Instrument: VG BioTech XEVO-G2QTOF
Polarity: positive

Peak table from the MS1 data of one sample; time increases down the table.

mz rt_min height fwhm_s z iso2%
115.040 2.41 2.3e2 2 - -
172.133 2.41 1.8e2 3 - -
317.098 2.42 3.5e2 4 - -
265.116 2.42 2.2e2 4 - -
388.159 2.42 1.8e2 5 - -
111.043 2.42 1.2e2 9 - -
605.229 2.43 2.0e2 6 - -
705.162 2.43 1.6e2 8 - -
388.149 2.43 1.5e2 7 - -
517.143 2.46 4.5e2 6 - -
356.155 2.46 2.4e2 5 - -
675.156 2.46 2.2e2 4 - -
183.069 2.46 2.0e2 4 - -
171.151 2.46 1.3e2 6 - -
658.155 2.47 6.5e2 8 - -
177.054 2.47 4.8e2 7 - -
517.153 2.47 4.6e2 5 - -
481.220 2.47 3.6e2 3 - -
158.082 2.47 3.2e2 7 - -
674.164 2.47 3.0e2 3 - -
472.249 2.47 2.9e2 4 - -
182.984 2.47 2.8e2 13 - -
176.072 2.47 1.5e2 14 - -
322.222 2.47 1.2e2 5 - -
692.161 2.48 3.1e2 4 1 -
596.177 2.48 3.0e2 2 - -
661.262 2.48 2.6e2 3 - -
472.240 2.48 2.3e2 4 - -
195.024 2.48 2.1e2 2 - -
232.094 2.48 4.3e2 2 - -
159.030 2.48 2.9e2 3 - -
659.172 2.48 2.1e2 6 - -
234.105 2.48 1.8e2 3 - -
659.133 2.48 1.5e2 2 - -
139.004 2.48 1.4e2 3 - -
676.153 2.48 1.4e2 3 - -
125.065 2.49 7.8e2 3 - -
292.139 2.49 3.5e2 6 - -
322.215 2.49 3.0e2 6 - -
183.062 2.49 2.5e2 3 - -
674.150 2.49 4.8e2 3 - -
603.221 2.49 2.7e2 4 - -
202.950 2.49 2.2e2 6 - -
676.235 2.50 4.2e2 5 1 -
186.956 2.50 3.5e2 4 - -
583.287 2.50 3.1e2 4 - -
322.208 2.50 2.2e2 8 - -
275.017 2.50 2.0e2 4 - -
301.103 2.50 1.8e2 4 - -
194.120 2.50 1.5e2 4 - -
838.294 2.51 6.9e2 3 - -
320.168 2.51 4.0e2 4 - -
250.195 2.51 2.5e2 7 - -
229.153 2.51 2.1e2 3 - -
236.150 2.51 2.1e2 3 - -
709.209 2.51 1.4e2 4 - -
232.100 2.52 3.2e2 6 - -
583.268 2.52 2.9e2 4 - -
199.988 2.52 1.6e2 3 - -
277.599 2.53 2.4e2 5 - -
677.251 2.53 2.0e2 2 - -
662.249 2.53 1.6e2 5 - -
839.309 2.53 1.4e2 5 - -
513.099 2.53 1.4e2 4 - -
141.958 2.53 2.9e2 8 - -
169.980 2.53 2.4e2 5 - -
658.137 2.53 1.8e2 6 - -
341.170 2.53 1.6e2 3 - -
692.150 2.53 1.4e2 3 - -
154.987 2.53 1.3e2 7 - -
224.092 2.54 5.5e2 4 - -
171.990 2.54 2.2e2 5 - -
661.232 2.54 2.0e2 6 - -
130.049 2.54 1.6e2 6 - -
137.057 2.54 1.3e2 4 - -
184.986 2.54 1.2e2 5 - -
240.156 2.55 3.7e2 4 - -
110.019 2.55 3.3e2 8 - -
182.987 2.55 2.7e2 5 - -
199.059 2.55 2.5e2 4 - -
375.181 2.55 1.5e2 5 - -
438.142 2.56 7.3e2 4 - -
248.088 2.56 1.9e2 5 - -
335.107 2.57 3.8e2 3 - -
483.172 2.57 2.5e2 6 - -
187.094 2.57 2.1e2 4 - -
169.085 2.57 2.0e2 7 - -
601.195 2.57 1.4e2 5 - -
116.070 2.57 1.3e2 7 - -
229.157 2.60 3.0e2 13 - -
204.030 2.60 2.9e2 4 - -
169.975 2.60 2.0e2 13 - -
603.204 2.60 1.9e2 3 - -
171.099 2.60 2.8e2 7 - -
176.092 2.60 1.9e2 7 - -
115.075 2.61 3.4e2 7 - -
690.263 2.61 3.3e2 3 - -
375.190 2.61 1.9e2 4 - -
158.006 2.61 1.5e2 4 - -
240.088 2.61 1.4e2 5 - -
690.250 2.61 2.3e2 5 - -
111.020 2.61 2.3e2 16 - -
153.091 2.61 1.6e2 12 - -
158.118 2.62 2.6e2 4 - -
709.219 2.62 2.5e2 2 - -
138.055 2.62 1.6e2 5 - -
128.105 2.62 1.6e2 2 - -
348.057 2.62 1.4e2 2 - -
517.130 2.62 2.8e2 1 - -
244.132 2.62 2.5e2 2 - -
660.156 2.62 2.3e2 1 - -
115.079 2.62 1.8e2 9 - -
603.214 2.63 4.5e2 4 - -
709.188 2.63 4.1e2 2 - -
454.144 2.63 3.6e2 4 - -
690.276 2.63 2.3e2 6 - -
333.108 2.63 1.5e2 2 - -
148.061 2.63 1.5e2 1 - -
603.228 2.63 4.8e2 3 - -
487.256 2.63 3.2e2 4 1 -
182.985 2.63 2.7e2 12 - -
171.994 2.63 1.8e2 3 - -
709.198 2.63 6.4e2 4 - -
258.136 2.63 2.4e2 2 - -
182.981 2.63 1.5e2 3 - -
451.160 2.63 1.2e2 2 - -
224.128 2.64 3.2e2 4 - -
112.016 2.64 2.0e2 2 - -
139.041 2.64 1.5e2 6 - -
202.951 2.64 1.4e2 3 - -
482.164 2.64 1.4e2 7 - -
660.257 2.64 4.2e2 4 - -
408.014 2.64 3.8e2 4 - -
449.035 2.64 3.6e2 4 - -
601.208 2.64 2.8e2 10 - -
439.142 2.64 1.9e2 5 - -
760.097 2.64 1.8e2 6 - -
483.684 2.64 1.4e2 3 2 -
461.200 2.66 4.2e2 5 - -
193.071 2.66 3.7e2 7 - -
515.117 2.66 3.6e2 9 - -
449.045 2.66 2.7e2 3 - -
353.079 2.66 2.7e2 10 - -
487.245 2.66 2.4e2 4 - -
450.050 2.66 2.1e2 3 - -
111.045 2.66 1.9e2 4 - -
157.047 2.66 1.5e2 3 - -
229.148 2.66 1.4e2 3 - -
101.095 2.66 1.3e2 4 - -
762.126 2.67 4.3e2 3 1 -
409.019 2.67 2.1e2 6 - -
176.108 2.67 1.6e2 4 - -
358.202 2.68 7.5e2 7 - -
151.074 2.68 4.8e2 4 - -
354.096 2.68 4.2e2 4 - -
763.108 2.68 3.6e2 6 - -
390.171 2.68 3.3e2 4 - -
248.129 2.68 3.0e2 6 - -
761.102 2.68 2.2e2 3 - -
707.162 2.68 1.7e2 9 - -
186.056 2.68 1.5e2 5 - -
135.041 2.68 1.4e2 12 - -
500.241 2.70 7.1e2 4 - -
460.165 2.70 4.3e2 6 - -
478.169 2.70 4.2e2 8 - -
207.101 2.70 4.0e2 5 - -
517.138 2.70 3.5e2 6 - -
1117.186 2.70 3.4e2 6 - -
395.059 2.70 2.5e2 7 - -
707.183 2.70 2.3e2 9 - -
708.175 2.70 1.5e2 6 - -
289.111 2.74 5.8e2 4 - -
288.170 2.74 5.3e2 5 - -
438.151 2.74 4.6e2 7 - -
564.199 2.74 2.8e2 6 - -
279.134 2.74 2.2e2 7 - -
573.190 2.74 1.3e2 7 - -
307.168 2.75 7.5e2 6 - -
127.040 2.75 3.0e2 3 - -
472.240 2.75 2.2e2 8 - -
617.232 2.75 1.7e2 6 - -
438.141 2.77 6.4e2 12 - -
559.201 2.77 4.5e2 4 - -
658.152 2.77 4.1e2 10 - -
526.226 2.77 2.1e2 13 - -
601.190 2.77 1.9e2 6 - -
213.076 2.79 3.4e2 6 - -
692.168 2.79 2.7e2 9 - -
159.089 2.81 3.9e2 8 - -
120.055 2.81 3.1e2 8 - -
103.054 2.83 1.5e2 8 - -
158.081 2.84 3.9e2 4 - -
207.105 2.84 3.4e2 11 - -
514.194 2.84 3.0e2 5 - -
556.291 2.84 2.7e2 7 - -
860.283 2.84 1.3e2 6 - -
454.644 2.87 4.7e2 18 - -
709.197 2.87 4.0e2 5 - -
512.256 2.87 2.0e2 7 - -
691.190 2.87 1.9e2 9 - -
603.211 2.87 1.8e2 6 - -
556.274 2.89 5.3e2 6 - -
395.076 2.89 2.1e2 6 - -
775.245 2.92 3.9e2 7 - -
183.064 2.92 2.1e2 7 - -
219.175 2.92 1.4e2 7 - -
838.306 2.92 1.2e2 9 - -
325.095 2.93 6.2e2 6 - -
320.152 2.93 5.4e2 9 - -
776.233 2.93 2.1e2 3 - -
186.958 2.95 1.8e2 18 - -
636.303 2.95 1.8e2 9 - -
154.992 2.95 1.2e2 13 - -
461.191 2.96 3.2e2 5 1 -
515.128 2.96 2.9e2 8 - -
490.183 2.96 2.7e2 7 - -
465.094 2.96 1.9e2 4 - -
461.167 2.96 1.6e2 10 - -
454.143 2.96 1.3e2 7 - -
127.073 2.96 1.2e2 9 - -
840.324 2.97 7.1e2 8 - -
438.134 2.97 1.7e2 7 - -
141.959 2.97 1.6e2 10 - -
490.157 2.97 1.5e2 4 - -
705.180 2.97 1.3e2 7 - -
110.019 3.00 3.2e2 9 - -
707.174 3.00 3.2e2 10 - -
128.950 3.00 2.6e2 13 - -
202.951 3.00 2.0e2 9 - -
856.361 3.00 1.9e2 5 - -
497.117 3.00 1.6e2 4 - -
597.139 3.00 1.4e2 5 - -
822.304 3.01 4.2e2 21 - -
515.109 3.01 2.8e2 22 - -
658.148 3.01 2.7e2 7 - -
139.040 3.01 2.0e2 4 - -
841.346 3.01 1.6e2 5 - -
186.955 3.01 1.4e2 5 - -
151.077 3.02 2.4e2 7 - -
841.318 3.03 4.8e2 4 1 -
596.169 3.03 3.9e2 4 1 -
823.324 3.03 2.2e2 2 - -
737.185 3.03 1.9e2 7 - -
480.189 3.03 1.6e2 5 - -
503.252 3.05 5.4e2 9 - -
854.347 3.05 4.9e2 16 - -
337.094 3.07 7.0e2 6 - -
354.085 3.09 3.6e2 6 - -
179.032 3.09 2.8e2 9 - -
207.099 3.09 2.2e2 20 - -
361.106 3.09 1.9e2 9 - -
658.166 3.09 1.3e2 8 - -
499.134 3.09 1.2e2 9 - -
612.156 3.13 7.1e2 12 1 -
824.323 3.13 4.0e2 8 - -
821.329 3.13 2.9e2 7 - -
532.684 3.13 2.8e2 6 - -
852.317 3.15 3.5e2 12 - -
612.183 3.15 3.3e2 6 - -
354.099 3.15 2.9e2 7 - -
795.190 3.15 2.7e2 4 - -
211.095 3.15 1.7e2 6 - -
171.993 3.16 1.5e2 4 - -
167.103 3.18 1.2e2 9 - -
856.350 3.18 1.2e2 12 - -
201.165 3.20 3.0e2 6 - -
824.304 3.20 2.3e2 9 - -
145.101 3.20 2.0e2 5 - -
288.010 3.20 1.7e2 12 - -
163.112 3.20 1.7e2 6 - -
131.084 3.21 5.4e2 8 - -
461.189 3.21 4.1e2 6 - -
224.126 3.21 2.0e2 7 - -
490.168 3.21 1.5e2 8 - -
428.132 3.21 1.4e2 10 - -
165.091 3.21 1.3e2 8 - -
186.053 3.23 2.0e2 9 - -
182.981 3.23 1.4e2 8 - -
515.129 3.23 1.4e2 10 - -
133.050 3.26 6.3e2 5 - -
810.321 3.26 4.0e2 4 - -
201.159 3.26 2.3e2 5 - -
603.213 3.26 2.0e2 11 - -
217.157 3.26 1.7e2 6 - -
193.052 3.26 1.6e2 6 - -
121.065 3.26 1.6e2 10 - -
606.266 3.26 1.6e2 5 - -
443.117 3.27 5.8e2 6 - -
406.164 3.27 2.8e2 6 1 -
219.179 3.27 2.4e2 12 - -
205.094 3.27 2.2e2 8 - -
502.262 3.29 6.0e2 3 - -
822.323 3.29 3.0e2 4 - -
396.069 3.29 2.6e2 3 - -
535.291 3.29 1.2e2 8 - -
532.187 3.30 3.9e2 8 2 -
497.104 3.30 2.5e2 4 - -
620.250 3.30 1.8e2 8 - -
508.204 3.30 1.2e2 9 - -
608.295 3.32 5.4e2 4 - -
608.277 3.32 4.9e2 10 - -
626.295 3.32 3.5e2 6 - -
640.268 3.32 2.9e2 4 - -
640.290 3.32 2.8e2 4 - -
351.161 3.33 4.0e2 5 - -
356.190 3.33 1.3e2 8 - -
641.284 3.34 2.1e2 3 - -
167.106 3.35 5.3e2 4 - -
210.121 3.35 3.1e2 4 - -
434.238 3.35 3.0e2 16 - -
179.106 3.35 1.6e2 4 - -
422.240 3.35 1.5e2 4 - -
136.083 3.35 1.4e2 5 - -
185.116 3.35 1.2e2 6 - -
112.017 3.35 1.2e2 6 - -
173.132 3.36 5.6e2 5 - -
199.132 3.36 1.8e2 6 - -
169.051 3.36 1.5e2 4 - -
449.041 3.39 7.4e2 5 - -
193.070 3.39 5.7e2 6 - -
427.172 3.39 2.9e2 7 - -
624.313 3.39 2.8e2 6 - -
609.279 3.39 1.7e2 6 - -
500.238 3.41 3.9e2 12 - -
503.251 3.41 3.9e2 5 - -
625.281 3.41 3.9e2 5 - -
191.140 3.41 2.8e2 6 - -
182.985 3.41 2.4e2 13 - -
385.104 3.41 2.2e2 5 - -
152.108 3.41 1.9e2 9 - -
427.148 3.41 1.4e2 3 - -
642.301 3.41 1.4e2 5 - -
468.210 3.42 5.6e2 5 - -
149.021 3.42 3.4e2 3 - -
622.263 3.42 2.2e2 2 - -
129.054 3.42 1.4e2 6 - -
411.154 3.42 1.4e2 7 - -
263.136 3.42 1.2e2 4 - -
217.541 3.42 1.2e2 3 - -
515.120 3.43 2.7e2 11 - -
154.987 3.43 1.9e2 6 - -
207.062 3.43 3.9e2 6 - -
606.266 3.43 3.2e2 2 - -
111.020 3.43 2.9e2 5 - -
498.224 3.43 2.5e2 2 - -
341.141 3.43 2.4e2 1 - -
751.320 3.43 2.4e2 3 - -
169.977 3.43 2.2e2 10 - -
323.060 3.43 1.3e2 3 - -
707.187 3.44 3.9e2 8 - -
195.065 3.44 3.8e2 4 - -
212.160 3.44 3.1e2 3 - -
850.313 3.44 1.3e2 4 - -
434.222 3.44 6.5e2 4 - -
500.235 3.44 5.8e2 3 1 -
603.223 3.44 4.1e2 4 - -
750.316 3.44 3.1e2 7 - -
357.607 3.44 2.7e2 2 - -
151.075 3.44 2.2e2 2 - -
604.234 3.44 2.0e2 3 - -
430.228 3.44 1.9e2 4 - -
235.164 3.44 1.7e2 3 - -
141.958 3.44 1.3e2 15 - -
113.962 3.44 1.3e2 2 - -
485.105 3.45 2.6e2 3 - -
998.345 3.45 1.7e2 3 - -
119.085 3.45 1.5e2 3 - -
149.094 3.46 5.8e2 2 - -
432.263 3.46 4.7e2 3 - -
130.966 3.46 3.4e2 5 - -
110.020 3.46 3.4e2 3 - -
113.059 3.46 2.8e2 4 - -
259.084 3.46 2.3e2 3 - -
179.142 3.46 2.1e2 3 - -
85.029 3.46 1.3e2 2 - -
225.151 3.46 5.4e2 4 - -
127.038 3.46 3.1e2 4 - -
161.127 3.46 2.5e2 3 - -
468.219 3.46 2.4e2 2 - -
89.508 3.46 1.5e2 2 - -
531.123 3.46 1.5e2 2 - -
233.152 3.46 1.4e2 3 - -
189.126 3.47 5.0e2 3 - -
161.133 3.47 4.3e2 3 - -
135.116 3.47 3.5e2 4 - -
217.162 3.47 2.2e2 4 - -
165.092 3.47 1.8e2 10 - -
133.101 3.47 1.6e2 6 - -
158.961 3.47 7.8e2 18 - -
400.219 3.47 6.7e2 3 - -
189.129 3.47 6.2e2 3 - -
381.225 3.47 3.4e2 3 - -
503.265 3.47 3.2e2 3 - -
147.118 3.47 2.8e2 2 - -
193.123 3.47 2.7e2 4 - -
199.147 3.47 2.7e2 4 - -
95.087 3.47 2.6e2 4 - -
429.148 3.47 2.4e2 2 - -
594.157 3.47 2.4e2 7 - -
622.271 3.47 2.1e2 4 - -
